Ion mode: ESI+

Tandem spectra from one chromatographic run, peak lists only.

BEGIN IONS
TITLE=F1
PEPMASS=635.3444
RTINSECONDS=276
89.061 56
171.100 49
189.113 33
197.117 42
215.127 290
216.124 45
411.202 31
530.297 39
615.342 67
632.330 156
632.842 182
633.348 186
633.843 52
635.342 999
END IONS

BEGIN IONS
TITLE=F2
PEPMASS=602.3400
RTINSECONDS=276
81.070 139
177.110 149
213.110 142
215.128 999
437.241 135
442.259 144
499.027 156
598.844 453
599.303 237
599.350 463
599.859 309
600.261 137
600.299 170
600.340 246
END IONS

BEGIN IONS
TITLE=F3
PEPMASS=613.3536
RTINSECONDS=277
121.075 118
125.095 126
133.087 176
153.092 81
171.103 77
177.113 111
197.118 78
215.128 999
216.132 131
303.178 96
593.332 92
610.326 281
610.837 131
611.325 260
END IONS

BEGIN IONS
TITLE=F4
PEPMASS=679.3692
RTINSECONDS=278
125.095 33
133.084 55
171.102 60
215.128 560
216.131 66
259.151 38
303.182 75
479.285 33
574.823 39
668.410 42
676.362 143
676.886 270
677.389 237
679.368 999
END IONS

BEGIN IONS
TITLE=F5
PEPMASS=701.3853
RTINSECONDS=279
133.085 49
143.105 26
177.106 27
215.128 268
216.134 59
259.149 48
605.338 26
681.389 35
681.876 27
690.396 27
698.374 158
698.891 249
699.399 273
701.382 999
END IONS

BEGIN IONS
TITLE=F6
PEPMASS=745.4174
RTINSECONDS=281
89.055 65
125.094 95
133.084 87
171.103 66
171.140 99
215.128 518
229.154 70
259.151 73
307.128 66
734.410 72
742.407 101
742.920 203
743.427 255
745.408 999
END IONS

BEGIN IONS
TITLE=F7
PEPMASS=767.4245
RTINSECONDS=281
89.058 182
133.086 139
199.135 132
215.127 465
216.128 125
704.417 116
747.488 132
763.454 262
764.422 212
764.480 221
764.913 146
765.360 160
765.420 292
767.418 999
END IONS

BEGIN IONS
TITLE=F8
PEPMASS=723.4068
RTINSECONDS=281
89.060 213
184.074 223
215.127 999
245.154 166
303.178 188
705.406 197
719.915 251
720.333 223
720.382 468
720.423 471
721.387 608
721.433 528
721.901 458
723.403 652
END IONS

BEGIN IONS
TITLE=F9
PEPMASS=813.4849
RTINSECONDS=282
89.062 132
185.117 92
199.132 97
215.127 185
241.144 76
460.209 74
539.325 76
809.430 73
809.520 90
809.940 76
810.435 93
811.449 358
811.945 190
813.482 999
END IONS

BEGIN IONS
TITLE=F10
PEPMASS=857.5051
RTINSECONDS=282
133.083 76
171.140 65
245.140 82
259.095 73
509.164 50
550.565 52
832.896 64
853.469 69
853.531 56
854.490 93
854.926 56
855.479 191
855.961 139
857.505 999
END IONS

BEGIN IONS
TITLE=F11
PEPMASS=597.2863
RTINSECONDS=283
133.087 48
151.112 51
177.115 44
199.130 102
215.126 56
225.079 55
409.181 117
423.202 114
438.270 46
579.346 45
594.356 72
595.302 64
595.346 136
597.289 999
END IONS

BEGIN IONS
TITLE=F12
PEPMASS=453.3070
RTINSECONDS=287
89.055 68
109.103 61
127.077 56
133.085 65
171.138 999
172.130 92
199.131 49
206.122 47
261.135 53
290.154 52
294.216 55
298.188 55
450.383 59
451.267 177
END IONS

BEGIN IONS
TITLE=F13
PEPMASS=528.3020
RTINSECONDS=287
120.085 118
125.095 106
133.084 276
171.134 282
177.110 160
199.127 97
221.141 152
227.129 100
277.219 128
401.247 108
511.297 112
525.298 453
526.299 138
528.302 999
END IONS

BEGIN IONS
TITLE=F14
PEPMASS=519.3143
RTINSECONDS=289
127.062 46
135.118 44
162.134 39
184.060 40
195.134 44
199.127 53
227.130 38
247.092 42
271.160 42
363.218 38
516.307 72
517.315 297
517.774 41
519.315 999
END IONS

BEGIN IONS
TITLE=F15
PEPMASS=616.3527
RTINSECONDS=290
89.058 342
227.129 335
245.932 324
289.939 295
290.928 270
331.957 277
393.965 265
413.978 305
475.990 387
540.004 504
613.357 999
613.858 462
614.355 523
616.355 722
END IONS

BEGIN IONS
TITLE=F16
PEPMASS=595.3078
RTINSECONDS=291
89.057 62
121.068 51
133.085 55
151.111 51
171.139 92
177.111 101
199.129 69
215.125 92
267.155 55
407.201 72
435.189 75
593.329 123
593.367 125
595.310 999
END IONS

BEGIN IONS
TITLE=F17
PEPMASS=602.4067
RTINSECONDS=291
117.093 243
171.137 467
177.111 310
199.133 196
215.123 378
227.126 196
233.173 235
413.229 214
574.317 203
587.388 203
599.339 999
600.337 289
600.374 232
602.408 642
END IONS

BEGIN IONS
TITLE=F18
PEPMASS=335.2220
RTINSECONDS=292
85.106 154
89.032 150
89.057 317
127.075 137
132.081 124
161.064 133
191.144 171
201.125 154
201.164 999
202.165 240
232.054 133
247.171 261
271.210 296
333.199 514
END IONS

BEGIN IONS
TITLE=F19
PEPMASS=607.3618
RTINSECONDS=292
133.084 220
155.103 77
171.141 68
173.109 85
199.135 94
257.198 100
323.250 129
598.345 70
604.359 325
605.331 485
605.395 208
605.454 72
605.838 235
607.364 999
END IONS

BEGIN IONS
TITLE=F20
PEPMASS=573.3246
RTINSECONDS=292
95.085 93
149.143 105
177.110 125
227.126 167
495.326 97
553.333 134
555.276 121
555.318 245
557.328 99
569.308 101
570.333 173
571.257 154
571.344 999
573.324 169
END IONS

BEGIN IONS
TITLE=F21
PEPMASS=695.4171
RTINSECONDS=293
127.074 32
133.083 41
199.126 32
215.123 35
239.162 39
352.193 32
399.249 30
614.276 29
674.364 30
692.391 99
692.883 145
693.381 221
693.885 118
695.418 999
END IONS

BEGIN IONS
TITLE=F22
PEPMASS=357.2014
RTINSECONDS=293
113.060 99
117.078 126
129.096 99
135.075 119
157.100 119
167.107 102
223.130 95
227.129 123
242.146 143
263.076 133
279.151 116
293.059 95
342.237 136
357.204 999
END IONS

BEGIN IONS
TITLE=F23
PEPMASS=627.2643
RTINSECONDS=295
89.058 145
155.101 128
227.122 244
231.050 113
247.932 122
261.225 133
319.223 107
347.186 201
439.170 158
624.033 999
624.343 229
625.031 145
625.335 436
625.672 113
END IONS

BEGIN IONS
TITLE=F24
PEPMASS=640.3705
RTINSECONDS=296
89.059 154
131.086 175
195.116 148
215.129 441
227.050 157
249.186 160
415.231 160
451.160 214
637.318 247
637.390 504
638.338 320
638.395 232
638.851 199
640.368 999
END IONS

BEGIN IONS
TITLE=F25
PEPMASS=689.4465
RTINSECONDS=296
89.057 196
121.103 133
133.084 118
201.110 217
215.126 136
226.137 139
375.232 120
681.356 133
686.392 416
686.895 293
687.420 646
687.508 136
687.898 152
689.445 999
END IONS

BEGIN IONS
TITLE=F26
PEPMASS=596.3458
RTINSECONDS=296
153.093 192
215.124 294
227.126 207
232.132 185
239.161 249
245.135 215
413.215 260
514.271 196
514.768 188
583.310 241
593.314 509
593.363 384
594.342 358
596.343 999
END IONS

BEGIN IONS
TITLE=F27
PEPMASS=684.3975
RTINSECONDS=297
133.089 142
215.127 207
301.100 142
323.262 124
431.207 132
493.262 140
495.182 124
501.274 122
667.408 145
681.350 694
682.352 463
682.411 300
682.878 251
684.396 999
END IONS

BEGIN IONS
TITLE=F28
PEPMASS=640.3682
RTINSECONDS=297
89.058 134
133.087 118
135.080 109
215.127 264
239.163 141
277.219 150
369.235 114
621.320 116
637.335 264
637.389 120
637.863 109
638.346 250
638.850 152
640.372 999
END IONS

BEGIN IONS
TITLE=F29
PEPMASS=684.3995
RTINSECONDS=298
177.110 110
199.131 81
215.124 114
239.165 67
277.215 72
415.237 69
663.390 63
673.421 60
681.349 418
681.893 121
682.358 349
682.429 122
682.892 75
684.395 999
END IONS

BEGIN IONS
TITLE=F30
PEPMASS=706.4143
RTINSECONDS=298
111.078 93
125.092 105
155.110 89
199.133 145
215.127 116
339.236 131
606.354 114
683.399 91
699.430 103
703.399 310
703.425 356
704.344 137
704.429 322
706.408 999
END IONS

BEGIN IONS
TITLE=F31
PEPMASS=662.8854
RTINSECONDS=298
199.130 207
215.128 454
227.127 442
277.214 188
335.217 170
472.266 155
600.319 152
605.334 243
659.380 209
659.404 219
659.877 261
660.380 258
660.872 294
662.883 999
END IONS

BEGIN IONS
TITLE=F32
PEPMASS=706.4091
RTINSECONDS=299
89.058 83
109.100 78
133.081 89
177.113 78
207.080 77
215.125 260
293.112 75
421.249 78
677.413 90
703.388 222
703.438 278
704.391 242
704.884 87
706.414 999
END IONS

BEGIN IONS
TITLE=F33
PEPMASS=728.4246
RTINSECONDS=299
199.130 141
215.128 371
227.133 101
325.159 83
355.248 83
543.244 85
620.856 99
711.399 88
725.407 203
725.445 145
725.953 141
726.399 85
726.443 155
728.422 999
END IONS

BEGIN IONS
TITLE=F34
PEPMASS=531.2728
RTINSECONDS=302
119.084 999
120.088 56
133.066 144
135.079 62
263.128 173
397.193 52
529.320 63
531.280 190
END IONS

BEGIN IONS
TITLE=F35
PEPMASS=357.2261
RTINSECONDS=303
113.095 207
125.094 190
143.064 86
143.111 156
147.948 97
168.052 124
186.095 104
205.133 97
262.111 97
277.172 90
278.231 124
355.189 173
355.290 97
357.228 999
END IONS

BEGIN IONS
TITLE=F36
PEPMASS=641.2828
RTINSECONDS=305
133.086 186
227.056 278
227.125 335
245.071 450
263.077 203
453.180 451
454.204 110
471.192 162
625.342 110
638.408 244
638.845 110
638.888 110
639.342 327
641.283 999
END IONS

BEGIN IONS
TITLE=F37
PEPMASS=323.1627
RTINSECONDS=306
121.106 75
135.113 73
146.066 88
151.075 81
176.083 365
190.954 72
227.102 72
260.162 77
263.082 86
281.116 111
292.140 97
321.151 161
321.203 634
323.167 999
END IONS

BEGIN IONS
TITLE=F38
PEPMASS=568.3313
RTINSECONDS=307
89.060 142
133.085 133
171.098 139
215.126 219
233.059 139
277.217 234
349.168 136
371.206 163
399.243 148
565.332 320
565.366 326
566.334 424
566.829 151
568.327 999
END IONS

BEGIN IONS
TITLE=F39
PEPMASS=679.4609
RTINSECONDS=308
121.063 75
133.083 106
215.132 74
227.125 108
335.222 69
365.191 65
675.895 79
676.399 209
676.891 114
677.293 69
677.361 261
677.427 172
677.890 120
679.462 999
END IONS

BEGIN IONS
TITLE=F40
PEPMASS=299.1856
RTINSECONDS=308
84.100 396
109.101 777
135.114 396
159.119 650
167.048 777
196.126 618
208.104 587
211.150 999
222.138 412
228.141 428
253.192 603
261.219 587
279.227 904
280.088 460
END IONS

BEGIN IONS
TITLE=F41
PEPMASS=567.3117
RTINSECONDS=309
89.061 166
119.084 168
125.099 121
177.113 145
199.133 140
299.154 179
323.255 132
393.239 121
397.213 159
407.206 132
564.306 140
564.367 134
565.322 570
567.320 999
END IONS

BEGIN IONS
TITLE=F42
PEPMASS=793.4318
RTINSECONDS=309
87.043 72
133.086 86
215.123 50
308.983 41
442.232 46
743.887 44
789.443 87
789.490 46
789.916 56
789.963 48
790.471 49
790.943 45
791.448 197
793.438 999
END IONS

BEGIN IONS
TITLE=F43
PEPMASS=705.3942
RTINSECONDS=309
133.083 165
177.115 148
215.130 207
321.238 148
391.212 150
678.414 176
701.407 173
701.916 210
702.405 312
702.887 199
702.929 173
703.430 392
703.866 190
705.384 999
END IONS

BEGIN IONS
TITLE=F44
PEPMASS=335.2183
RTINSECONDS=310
83.087 27
109.097 29
149.011 26
151.083 27
153.021 28
173.067 32
181.081 27
189.157 34
273.144 35
273.216 42
291.127 31
325.152 29
333.209 124
335.221 999
END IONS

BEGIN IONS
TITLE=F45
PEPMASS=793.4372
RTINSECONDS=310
133.083 93
199.131 65
215.130 154
389.181 72
441.252 65
487.304 68
789.455 91
789.926 90
790.415 120
790.462 156
790.974 112
791.419 169
791.505 156
793.440 999
END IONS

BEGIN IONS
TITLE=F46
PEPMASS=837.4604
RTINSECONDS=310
123.079 116
177.115 240
215.135 128
243.118 128
451.252 137
497.223 109
692.896 112
833.475 321
833.933 116
834.444 240
834.491 293
835.442 268
835.497 345
837.473 999
END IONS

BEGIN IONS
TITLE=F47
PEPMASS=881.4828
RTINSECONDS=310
151.109 99
227.131 93
231.050 89
321.244 85
481.294 85
866.396 123
877.491 197
877.535 273
877.945 104
878.484 148
879.523 237
879.578 127
879.980 125
881.486 999
END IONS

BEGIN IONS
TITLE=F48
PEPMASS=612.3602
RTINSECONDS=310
89.058 152
133.086 179
189.107 127
227.126 156
233.066 127
277.092 246
323.259 114
409.216 132
491.302 114
597.323 139
609.334 552
610.348 456
610.833 145
612.360 999
END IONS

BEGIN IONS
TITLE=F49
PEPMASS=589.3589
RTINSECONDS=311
171.099 234
199.128 210
241.145 306
245.138 295
388.240 226
401.254 467
402.256 295
553.338 255
571.347 486
586.056 239
586.326 260
587.336 999
587.413 242
587.815 210
END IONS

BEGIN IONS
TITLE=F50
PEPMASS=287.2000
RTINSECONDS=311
88.075 86
97.069 86
108.088 100
157.104 120
157.124 136
171.082 435
186.133 76
192.101 113
198.101 86
199.131 143
213.130 534
214.131 80
227.142 246
287.201 999
END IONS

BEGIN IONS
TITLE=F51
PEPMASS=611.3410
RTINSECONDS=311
171.105 92
173.134 67
177.125 90
189.109 91
199.133 124
207.132 102
215.124 99
227.126 193
409.219 183
421.183 75
595.310 81
608.339 88
609.323 395
611.341 999
END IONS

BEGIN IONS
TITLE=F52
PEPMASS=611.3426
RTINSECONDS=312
181.121 90
215.127 129
227.128 115
239.158 106
259.158 97
321.242 97
361.223 92
409.219 96
423.160 103
446.312 90
608.305 129
608.370 140
609.335 535
611.343 999
END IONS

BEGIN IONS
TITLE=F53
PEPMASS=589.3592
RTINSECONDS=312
125.094 285
133.084 415
177.114 402
199.138 290
305.164 281
367.181 251
373.090 299
383.246 411
387.235 476
401.255 610
571.348 558
586.320 381
587.339 999
587.820 251
END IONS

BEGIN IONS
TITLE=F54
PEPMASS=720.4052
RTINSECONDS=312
89.058 231
109.062 269
191.096 302
215.130 514
277.216 273
356.254 207
409.224 264
429.256 203
431.283 207
716.903 288
717.384 627
717.427 537
717.911 613
718.418 999
END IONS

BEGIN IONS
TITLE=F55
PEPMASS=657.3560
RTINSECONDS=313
133.088 335
171.100 561
215.126 290
227.120 310
241.183 276
321.248 349
415.233 300
469.241 743
621.338 325
653.884 600
654.383 999
654.872 458
655.369 827
655.844 340
END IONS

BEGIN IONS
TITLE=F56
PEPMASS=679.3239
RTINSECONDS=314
89.054 183
133.090 277
184.074 456
189.115 183
215.123 198
229.104 158
321.243 226
627.354 172
667.385 194
675.910 234
676.399 439
676.898 367
677.435 880
679.333 999
END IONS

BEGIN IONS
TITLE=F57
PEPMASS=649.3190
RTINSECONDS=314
133.084 220
171.100 99
199.130 218
213.114 90
321.236 119
323.257 135
335.216 190
645.398 103
646.353 122
646.417 265
646.864 116
647.361 321
647.396 251
649.320 999
END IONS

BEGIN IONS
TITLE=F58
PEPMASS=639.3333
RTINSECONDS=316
101.060 77
133.083 165
135.118 92
198.080 74
431.221 81
437.215 81
467.249 67
578.300 65
635.867 71
636.338 210
636.384 440
636.881 291
637.376 273
639.336 999
END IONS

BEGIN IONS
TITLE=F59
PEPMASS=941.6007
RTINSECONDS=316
89.058 67
227.132 62
319.227 59
325.259 73
497.294 65
515.266 65
625.292 70
755.369 68
934.053 59
937.532 184
938.507 59
938.553 76
939.586 65
941.602 999
END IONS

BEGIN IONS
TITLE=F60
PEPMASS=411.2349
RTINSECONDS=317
111.085 79
125.093 98
128.105 85
164.119 69
199.060 64
223.135 71
227.097 64
281.158 62
292.156 64
351.128 96
370.207 64
409.221 123
409.266 83
411.236 999
END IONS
